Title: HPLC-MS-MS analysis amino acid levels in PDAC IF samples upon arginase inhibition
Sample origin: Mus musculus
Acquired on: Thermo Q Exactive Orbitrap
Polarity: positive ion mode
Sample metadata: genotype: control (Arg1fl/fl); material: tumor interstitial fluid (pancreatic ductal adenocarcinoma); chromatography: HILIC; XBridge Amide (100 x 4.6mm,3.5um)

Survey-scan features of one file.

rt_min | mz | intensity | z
0.17 | 117.113 | 2.3e5 | -
0.20 | 141.138 | 4.3e4 | -
0.74 | 223.058 | 5.2e4 | -
0.77 | 83.058 | 6.5e4 | -
1.00 | 83.051 | 3.1e4 | -
1.23 | 90.055 | 8.5e5 | -
1.44 | 83.058 | 6.9e4 | -
1.57 | 101.071 | 3.3e5 | -
1.59 | 81.043 | 3.6e4 | -
1.98 | 83.058 | 6.5e4 | -
2.19 | 83.058 | 7.3e4 | -
2.37 | 206.077 | 4.5e4 | -
2.40 | 90.055 | 8.7e5 | -
2.63 | 222.055 | 5.5e5 | -
2.63 | 146.019 | 1.8e5 | 1
2.68 | 121.974 | 5.4e4 | -
3.00 | 81.047 | 4.0e4 | -
3.12 | 81.047 | 3.4e4 | -
3.18 | 234.185 | 9.2e4 | 1
3.18 | 491.291 | 4.9e4 | -
3.25 | 492.324 | 1.0e5 | 1
3.30 | 483.646 | 5.0e4 | 3
3.33 | 446.399 | 3.4e4 | -
3.36 | 429.372 | 3.2e5 | -
3.36 | 490.344 | 8.4e4 | -
3.36 | 385.273 | 6.3e4 | -
3.36 | 361.273 | 5.7e4 | -
3.36 | 458.314 | 5.5e4 | -
3.38 | 463.331 | 2.2e5 | 1
3.38 | 371.315 | 1.4e5 | 1
3.38 | 444.298 | 1.1e5 | -
3.38 | 337.274 | 1.0e5 | -
3.38 | 458.453 | 3.9e4 | -
3.38 | 445.635 | 3.3e4 | -
3.43 | 369.351 | 3.0e5 | 1
3.43 | 421.284 | 2.6e5 | 1
3.43 | 366.373 | 1.7e5 | 1
3.43 | 488.324 | 1.2e5 | -
3.43 | 480.156 | 1.0e5 | -
3.43 | 340.357 | 9.5e4 | -
